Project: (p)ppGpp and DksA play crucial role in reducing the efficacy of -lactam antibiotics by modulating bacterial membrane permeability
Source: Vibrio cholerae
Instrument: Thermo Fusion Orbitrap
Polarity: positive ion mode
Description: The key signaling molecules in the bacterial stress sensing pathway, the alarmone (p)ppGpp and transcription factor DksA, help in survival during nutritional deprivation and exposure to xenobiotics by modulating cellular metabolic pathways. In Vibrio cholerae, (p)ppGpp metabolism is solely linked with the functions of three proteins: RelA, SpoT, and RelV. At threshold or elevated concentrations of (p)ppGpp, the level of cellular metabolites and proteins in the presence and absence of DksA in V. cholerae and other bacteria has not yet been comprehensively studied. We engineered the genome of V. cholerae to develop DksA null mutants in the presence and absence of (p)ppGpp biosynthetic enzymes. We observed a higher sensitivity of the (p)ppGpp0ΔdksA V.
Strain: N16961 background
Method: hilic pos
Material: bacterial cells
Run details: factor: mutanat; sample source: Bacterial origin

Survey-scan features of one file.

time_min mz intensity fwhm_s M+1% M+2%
2.85 276.1079 6.8e5 9 12 -
2.85 298.0898 1.3e5 9 13 -
2.85 334.1609 1.1e5 9 16 -
2.85 321.1656 5.9e4 9 - -
2.88 441.3324 8.2e4 9 24 -
2.91 114.8929 7.7e4 50 - -
2.94 284.3312 2.4e5 9 19 -
2.94 346.2225 6.1e4 5 - -
2.97 220.1180 1.5e5 7 - -
3.00 302.1964 8.5e6 7 16 1
3.00 432.2748 5.6e6 7 28 4
3.00 258.1700 1.9e5 7 - -
3.00 233.1496 5.8e4 7 - -
3.03 402.2123 9.5e4 7 - -
3.03 543.3177 5.9e4 7 - -
3.05 139.0503 1.2e6 7 7 -
3.05 259.1653 5.3e5 7 - -
3.05 256.3000 5.2e5 7 - -
3.05 297.1212 3.0e5 7 - -
3.05 317.2184 1.9e5 7 - -
3.05 270.3155 1.2e5 9 - -
3.05 231.1339 1.0e5 7 - -
3.05 219.1340 6.6e4 7 - -
3.08 372.2494 4.4e5 7 17 -
3.08 318.2792 2.8e5 7 26 -
3.08 372.2435 2.4e5 5 31 -
3.08 410.2053 1.9e5 9 20 -
3.08 430.3026 1.1e5 9 - -
3.08 245.1496 6.9e4 7 - -
3.08 348.3261 6.6e4 7 - -
3.11 112.0507 3.1e6 18 4 -
3.11 258.2792 1.6e5 7 - -
3.11 242.2842 1.5e5 7 20 -
3.14 223.0939 2.1e6 18 9 -
3.14 548.3008 6.1e5 7 37 -
3.14 150.0065 3.4e5 18 5 7
3.14 320.2949 2.5e5 9 21 -
3.14 358.2279 1.5e5 7 23 -
3.17 230.2480 1.1e6 7 - -
3.20 494.2905 2.1e6 5 33 5
3.20 288.2534 3.3e5 5 - -
3.20 202.2166 1.8e5 5 - -
3.20 238.2278 1.1e5 7 - -
3.20 186.2216 9.5e4 9 15 -
3.20 162.0761 7.0e4 11 - -
3.20 130.1591 6.5e4 9 - -
3.20 790.4524 6.2e4 5 - -
3.23 246.2064 1.9e5 9 15 -
3.23 174.1853 1.2e5 7 - -
3.23 244.2271 6.0e4 7 - -
3.32 221.1699 7.4e5 11 28 -
3.32 441.3324 4.9e5 9 24 4
3.38 485.3334 1.1e5 14 28 -
3.50 171.1491 7.6e4 21 11 -
3.56 202.1801 2.4e7 11 10 1
3.56 439.3295 3.3e5 7 21 31
3.56 137.0458 3.1e5 26 7 -
3.56 304.2998 7.6e4 7 - -
3.56 102.0914 6.4e4 14 - -
3.59 307.0439 4.6e5 25 - -
3.59 269.0880 1.9e5 26 13 -
3.59 203.1772 7.7e4 9 16 -
3.67 314.0917 6.2e4 26 - -
3.76 152.0568 1.5e6 23 - -
3.79 174.0387 9.3e4 23 - -
3.82 302.1965 2.0e6 11 17 1
3.82 341.0621 8.2e4 18 10 9
3.82 227.9684 6.4e4 21 - -
3.85 190.0128 9.5e5 23 6 9
3.85 153.0601 9.3e4 23 - -
3.97 74.0966 7.9e4 213 - -
4.00 150.1278 9.8e4 11 11 -
4.09 139.0503 3.5e5 9 7 -
4.21 194.9456 7.7e4 14 - -
4.26 393.2861 2.9e5 7 21 2
4.26 112.0507 7.2e4 20 - -
4.35 150.1127 8.0e5 11 7 -
4.35 251.1853 7.3e4 355 - -
4.56 112.8958 2.3e5 174 - -
4.62 166.0863 3.7e5 27 10 -
4.62 120.0809 1.0e5 30 - -
4.71 132.1021 5.0e5 39 7 -
4.71 86.0966 1.0e5 37 6 -
4.83 198.0873 5.8e4 11 - -
4.88 284.0991 5.6e5 18 12 1
4.88 322.0550 5.2e5 18 - -
4.88 152.0567 1.7e5 18 6 -
4.94 244.1115 1.8e5 18 11 5
4.97 184.1332 8.2e4 7 - -
5.06 340.7459 8.3e4 7 - -
5.09 222.9406 7.5e4 11 - -
5.12 247.0578 2.4e5 9 6 -
5.12 316.3092 8.3e4 7 39 -
5.12 322.9695 7.6e4 9 - -
5.12 285.0136 7.2e4 9 - -
5.21 118.0865 5.7e5 12 6 -
5.21 143.1180 1.6e5 7 - -
5.21 226.1914 7.7e4 7 - -
5.21 481.4002 7.4e4 7 31 -
5.21 156.0422 7.1e4 12 - -
5.24 241.2038 4.5e5 7 28 -
5.24 114.8928 8.2e4 172 - -
5.24 176.1394 6.2e4 12 - -
5.27 150.0584 1.2e5 12 7 -
5.30 158.1540 1.7e6 7 10 -
5.39 74.0966 7.8e4 39 - -
5.45 199.1805 7.3e4 18 11 -
5.48 244.1803 4.7e5 7 31 -
5.48 185.1649 2.7e5 7 10 -
5.48 487.3532 8.5e4 9 28 -
5.51 118.0864 2.4e5 11 - -
5.51 72.0809 6.3e4 11 - -
5.56 182.0812 1.4e5 9 11 -
5.56 129.1023 8.8e4 11 - -
5.56 165.0509 7.5e4 57 - -
5.62 116.0708 6.0e5 11 6 -
5.62 258.1700 2.5e5 9 13 -
5.62 247.0578 7.5e4 7 - -
5.62 99.0918 6.3e4 9 - -
5.68 181.0285 1.9e5 53 7 -
5.68 215.2230 7.5e4 39 - -
5.71 228.1707 1.4e5 9 - -
5.71 86.0966 1.4e5 9 - -
5.71 158.0925 1.3e5 7 - -
5.71 234.9172 6.6e4 32 - -
5.74 140.0020 2.2e5 53 - -
5.77 203.2230 1.1e5 32 13 -
5.77 158.0125 6.7e4 50 - -
5.77 200.0230 6.4e4 39 8 -
5.80 136.9403 2.5e5 43 3 16
5.86 147.0765 6.5e4 7 - -
5.92 810.1331 1.0e5 9 30 -
5.92 355.0115 9.9e4 9 11 54
5.92 786.1644 9.0e4 7 26 -
5.95 768.1225 7.8e4 7 22 -
5.95 352.2707 6.2e4 7 - -
5.95 143.0816 5.9e4 7 - -
5.98 259.1653 6.1e4 9 - -
6.01 560.0791 8.2e5 9 15 4
6.01 598.0350 2.2e5 9 20 7
6.01 408.9813 1.4e5 7 12 22
6.01 393.0073 9.9e4 7 8 13
6.01 680.1100 9.6e4 7 20 -
6.01 446.9372 9.0e4 7 - -
6.01 635.9909 8.9e4 7 20 17
6.01 430.9633 6.4e4 7 10 19
6.04 206.1024 4.3e5 9 8 -
6.04 608.0889 2.6e5 9 17 -
6.04 223.9722 2.1e5 9 6 16
6.04 646.0448 1.2e5 7 18 -
6.04 90.0551 1.0e5 7 - -
6.04 719.3094 1.0e5 7 34 -
6.04 755.1421 9.0e4 9 - -
6.04 207.9983 8.5e4 9 - -
6.04 247.1289 6.1e4 11 - -
6.07 148.0605 6.8e6 11 5 1
6.07 130.0500 1.1e6 11 6 -
6.07 134.0813 2.6e5 9 - -
6.07 102.0551 1.8e5 11 3 -
6.07 84.0445 1.6e5 11 5 -
6.07 104.1071 1.2e5 9 - -
6.07 186.0163 6.6e4 7 - -
6.10 284.1340 1.6e5 9 10 -
6.10 217.1183 8.4e4 9 - -
6.10 174.8864 6.5e4 9 - -
6.10 697.5222 5.8e4 9 38 -
6.13 381.0795 8.8e5 7 13 7
6.13 471.3542 3.0e5 9 23 -
6.13 175.0714 2.9e5 9 6 -
6.13 130.0864 2.5e5 7 - -
6.13 584.4383 1.6e5 7 30 -
6.13 584.0889 9.2e4 9 - -
6.13 162.0761 7.9e4 11 - -
6.13 249.1081 6.9e4 11 - -
6.16 358.2700 3.5e5 7 19 -
6.16 194.1023 2.0e5 21 8 -
6.16 360.1500 1.8e5 7 13 -
6.16 235.0925 1.6e5 9 9 -
6.16 332.0755 1.2e5 11 10 -
6.16 180.0867 1.1e5 18 8 -
6.16 217.0819 1.1e5 9 - -
6.16 120.0656 1.0e5 11 - -
6.16 194.1176 8.8e4 57 - -
6.16 620.1000 7.2e4 7 18 -
6.16 365.1055 7.1e4 7 - -
6.19 348.0706 1.3e6 11 10 1
6.19 245.1860 2.9e5 7 11 -
6.19 247.0938 2.2e5 18 12 -
6.19 386.0263 1.9e5 12 11 7
6.19 325.0432 1.2e5 11 13 -
6.22 136.0619 4.3e5 16 6 -
6.22 146.0925 3.5e5 7 5 -
6.22 217.1295 2.8e5 7 - -
6.22 245.1132 2.5e5 9 12 -
6.22 275.1350 9.4e4 9 - -
6.22 184.1444 8.6e4 9 11 -
6.22 173.0210 8.2e4 11 - -
6.22 423.9822 6.1e4 11 14 15
6.25 247.1289 2.1e5 7 12 -
6.25 203.1026 1.2e5 7 - -
